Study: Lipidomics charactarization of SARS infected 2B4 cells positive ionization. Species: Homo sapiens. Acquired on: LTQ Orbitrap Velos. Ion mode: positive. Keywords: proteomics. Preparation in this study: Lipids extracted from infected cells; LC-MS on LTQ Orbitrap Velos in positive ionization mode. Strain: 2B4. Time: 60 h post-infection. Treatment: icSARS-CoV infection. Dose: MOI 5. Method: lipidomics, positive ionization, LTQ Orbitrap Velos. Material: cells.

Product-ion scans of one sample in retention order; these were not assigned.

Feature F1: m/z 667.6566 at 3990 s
#	mz	INTENSITY
1	283.2668	1322
2	309.3802	956
3	310.2120	1173
4	311.2794	1309
5	313.2498	555
6	533.5015	591
7	543.5450	2732
8	544.5578	2159
9	611.4806	2058
10	623.5349	686
11	637.3855	570
12	649.6669	10000
13	650.6588	1753
14	659.1424	2499

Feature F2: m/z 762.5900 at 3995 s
#	mz	INTENSITY
1	183.9994	10000
2	184.9859	2588
3	186.0084	994
4	378.3096	367
5	577.5255	3757
6	621.5867	425
7	744.5131	245

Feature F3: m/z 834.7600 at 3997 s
#	mz	INTENSITY
1	184.0395	637
2	521.5189	863
3	535.5232	10000
4	536.1825	427
5	537.5345	373
6	547.5472	449
7	549.5225	7568
8	561.5374	1573
9	563.5383	5034
10	575.5524	2316
11	577.5757	329
12	589.5480	6240
13	603.5776	847
14	817.7802	2822

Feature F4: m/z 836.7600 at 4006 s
#	mz	INTENSITY
1	536.5112	8931
2	537.5192	9800
3	549.5123	3384
4	550.5277	9619
5	551.5184	10000
6	562.5227	3311
7	563.5287	6079
8	564.5369	6182
9	565.5286	7749
10	577.5598	3096
11	590.5827	5215
12	591.5463	6973
13	651.5688	5708
14	819.7787	6694

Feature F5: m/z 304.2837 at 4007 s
#	mz	INTENSITY
1	118.0729	317
2	122.0387	6709
3	233.1558	322
4	256.2578	10000
5	257.1234	520
6	258.2242	267
7	286.2595	5229
8	287.2291	580

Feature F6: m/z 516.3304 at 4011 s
#	mz	INTENSITY
1	327.3629	925
2	355.2744	1901
3	373.2249	2563
4	415.2384	1960
5	416.3372	1118
6	427.7308	710
7	457.2403	1042
8	459.3665	1098
9	460.2919	6782
10	481.3998	883
11	497.4443	1577
12	498.4607	3572
13	499.3469	10000
14	499.9838	837

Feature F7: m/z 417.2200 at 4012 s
#	mz	INTENSITY
1	119.0852	10000
2	120.0886	6743
3	121.0918	1611

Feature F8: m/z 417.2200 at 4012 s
#	mz	INTENSITY
1	91.0303	305
2	119.0615	10000
3	120.0691	6753
4	121.0573	1925
5	127.0465	593
6	133.0574	477
7	134.0401	345
8	278.0491	554
9	279.0849	518
10	281.1204	411
11	295.1125	426
12	296.1059	1931
13	297.0965	2532
14	399.2976	698

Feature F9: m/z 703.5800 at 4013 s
#	mz	INTENSITY
1	183.9944	10000
2	184.8344	210
3	339.2486	450
4	340.2736	538
5	364.2312	2002
6	365.2308	1774
7	685.5684	1836

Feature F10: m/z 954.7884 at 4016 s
#	mz	INTENSITY
1	249.9808	1052
2	294.0832	1207
3	444.3562	1170
4	490.2067	1228
5	569.6227	1197
6	604.5410	2524
7	623.0040	1044
8	626.5106	2398
9	629.6073	1042
10	650.5240	2891
11	671.5029	3050
12	672.5018	10000
13	728.4531	1342
14	889.1309	1120

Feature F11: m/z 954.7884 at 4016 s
#	mz	INTENSITY
1	351.2860	201
2	352.3224	169
3	604.6584	203
4	609.5573	3296
5	625.4894	883
6	626.5491	1671
7	671.5376	1296
8	672.6119	3013
9	673.5306	234
10	695.5016	176
11	697.5716	2471
12	936.8259	169
13	937.8153	1708
14	954.8019	10000

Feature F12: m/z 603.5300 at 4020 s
#	mz	INTENSITY
1	135.0271	643
2	149.1875	602
3	163.0512	466
4	247.1845	1964
5	263.2477	435
6	265.1956	10000
7	266.1325	551
8	319.2183	608
9	321.2289	2119
10	339.2346	829
11	341.2610	1169
12	529.5089	1862
13	547.5707	630
14	585.4937	466

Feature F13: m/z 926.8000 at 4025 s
#	mz	INTENSITY
1	577.5113	751
2	578.5132	965
3	579.5335	1251
4	580.5213	621
5	603.5536	518
6	604.5687	1294
7	605.5551	1486
8	625.5344	535
9	626.5272	1437
10	627.5432	1803
11	652.5597	748
12	653.5679	1020
13	655.6423	499
14	909.8220	10000

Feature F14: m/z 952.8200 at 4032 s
#	mz	INTENSITY
1	313.2092	211
2	314.2293	236
3	603.5877	797
4	604.5700	2162
5	605.5847	2013
6	651.5718	795
7	652.5723	3181
8	653.5775	3953
9	917.8182	453
10	935.8045	10000
11	936.4520	349

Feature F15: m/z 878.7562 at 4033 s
#	mz	INTENSITY
1	95.0857	453
2	109.1009	359
3	111.1161	324
4	184.0728	10000
5	265.2506	334
6	329.0917	304
7	575.4931	377
8	577.5088	612
9	578.5149	1113
10	579.5200	1375
11	603.5226	336
12	604.5394	395
13	605.5435	652
14	622.4883	370

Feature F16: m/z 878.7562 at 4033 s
#	mz	INTENSITY
1	240.2689	668
2	533.5027	778
3	577.5290	1075
4	578.5344	1860
5	579.5492	1714
6	595.4726	1655
7	597.4965	2048
8	605.5773	953
9	621.5281	10000
10	622.5531	532
11	625.5519	993
12	819.6949	422
13	861.8095	1613
14	878.7677	1315

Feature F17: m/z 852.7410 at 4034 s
#	mz	INTENSITY
1	240.2041	562
2	551.5152	692
3	552.5252	728
4	553.5145	463
5	567.4677	317
6	571.4907	1777
7	578.5667	430
8	579.5434	804
9	595.4995	10000
10	597.4897	344
11	599.5197	395
12	625.5266	912
13	793.7064	350
14	835.7531	840

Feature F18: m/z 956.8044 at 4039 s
#	mz	INTENSITY
1	604.6464	126
2	609.6299	619
3	611.5743	1604
4	613.6290	117
5	625.6255	701
6	626.5581	1300
7	652.6485	244
8	673.5505	1667
9	674.5557	3479
10	675.5901	220
11	697.5483	129
12	699.5974	397
13	939.8394	1714
14	956.8132	10000

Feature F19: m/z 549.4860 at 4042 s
#	mz	INTENSITY
1	123.0817	531
2	135.0457	798
3	137.0394	562
4	149.1023	521
5	211.1365	2961
6	237.1794	1401
7	239.1914	872
8	247.2079	1302
9	265.2073	5664
10	285.2203	966
11	313.2415	618
12	321.2430	1326
13	475.4709	900
14	549.4804	10000

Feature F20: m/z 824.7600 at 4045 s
#	mz	INTENSITY
1	523.5063	3196
2	524.5026	8726
3	525.4849	7739
4	526.1134	408
5	549.5311	2457
6	550.5272	8325
7	551.5145	9331
8	552.5306	533
9	553.5615	393
10	577.5549	2117
11	578.5526	8091
12	579.5343	10000
13	580.1500	410
14	807.7722	2379

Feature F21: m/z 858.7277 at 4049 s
#	mz	INTENSITY
1	184.0018	8564
2	282.9722	536
3	339.2716	673
4	501.4950	803
5	529.5270	551
6	575.5226	10000
7	576.5182	8105
8	577.6649	508
9	601.6232	1186
10	602.5976	713
11	603.5587	5869
12	604.5699	5078
13	839.7601	2390
14	840.7811	2688

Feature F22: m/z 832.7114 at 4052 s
#	mz	INTENSITY
1	184.0179	10000
2	501.4631	759
3	502.5215	428
4	529.5934	728
5	549.5344	5078
6	550.5295	6680
7	575.5224	7817
8	576.5200	5977
9	577.5532	2013
10	578.5513	3245
11	603.5712	6084
12	604.5633	4626
13	813.7546	2294
14	814.7709	2483

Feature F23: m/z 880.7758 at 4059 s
#	mz	INTENSITY
1	535.5489	10000
2	575.5779	624
3	576.5657	509
4	597.5265	6896
5	598.5366	5379
6	599.5486	1645
7	600.5341	811
8	609.5665	1164
9	621.5223	531
10	623.5470	2794
11	624.5416	1103
12	625.5658	2593
13	626.5562	2274
14	863.8102	4817

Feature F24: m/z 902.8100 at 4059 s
#	mz	INTENSITY
1	577.5548	325
2	578.5740	531
3	579.5306	499
4	601.5504	2117
5	602.5522	8032
6	603.5552	9482
7	604.5527	3093
8	605.5620	3191
9	628.6499	307
10	629.5960	358
11	631.6357	358
12	867.7714	1031
13	885.8109	10000
14	886.4525	259

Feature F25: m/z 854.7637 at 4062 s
#	mz	INTENSITY
1	509.5160	10000
2	549.5203	634
3	571.5140	6748
4	572.5176	3157
5	577.5520	512
6	597.5224	6097
7	598.5327	2196
8	599.5305	5053
9	600.5328	2361
10	609.5563	1433
11	625.5430	1208
12	626.5546	723
13	837.7642	3752
14	854.7526	9503

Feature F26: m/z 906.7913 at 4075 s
#	mz	INTENSITY
1	184.0730	10000
2	208.0516	1570
3	315.6989	1468
4	387.2343	1790
5	541.1620	1557
6	599.5099	1946
7	602.5178	4530
8	623.5004	2775
9	624.5013	6800
10	625.5119	1968
11	626.5135	2177
12	626.7060	1554
13	650.5167	2148
14	831.3147	1739

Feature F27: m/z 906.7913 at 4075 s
#	mz	INTENSITY
1	561.6826	991
2	599.6432	908
3	600.5601	2542
4	602.6841	781
5	623.5660	4489
6	624.5456	10000
7	625.5729	2048
8	626.5778	3859
9	647.6313	432
10	649.5905	1616
11	650.5781	3011
12	651.7244	388
13	652.6316	451
14	889.8798	1454

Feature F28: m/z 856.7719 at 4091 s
#	mz	INTENSITY
1	184.0254	302
2	313.2400	238
3	509.5234	7241
4	535.5482	616
5	583.5397	203
6	597.5177	1091
7	599.5386	655
8	611.5564	3037
9	839.7747	10000
10	840.5481	297

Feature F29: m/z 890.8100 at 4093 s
#	mz	INTENSITY
1	576.5359	616
2	577.5481	701
3	589.5793	2507
4	590.5667	9077
5	591.5493	10000
6	592.5819	280
7	603.5646	1304
8	604.5705	4358
9	605.5741	5205
10	617.5689	298
11	618.5804	659
12	619.5846	857
13	855.8118	266
14	873.8079	4446

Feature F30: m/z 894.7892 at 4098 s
#	mz	INTENSITY
1	311.2346	386
2	549.5331	10000
3	595.5942	450
4	609.5372	767
5	611.4995	1608
6	612.5413	1854
7	613.5449	377
8	623.6075	509
9	625.5510	901
10	626.5411	927
11	635.6281	396
12	637.5318	1138
13	877.7849	4165
14	894.8013	4653
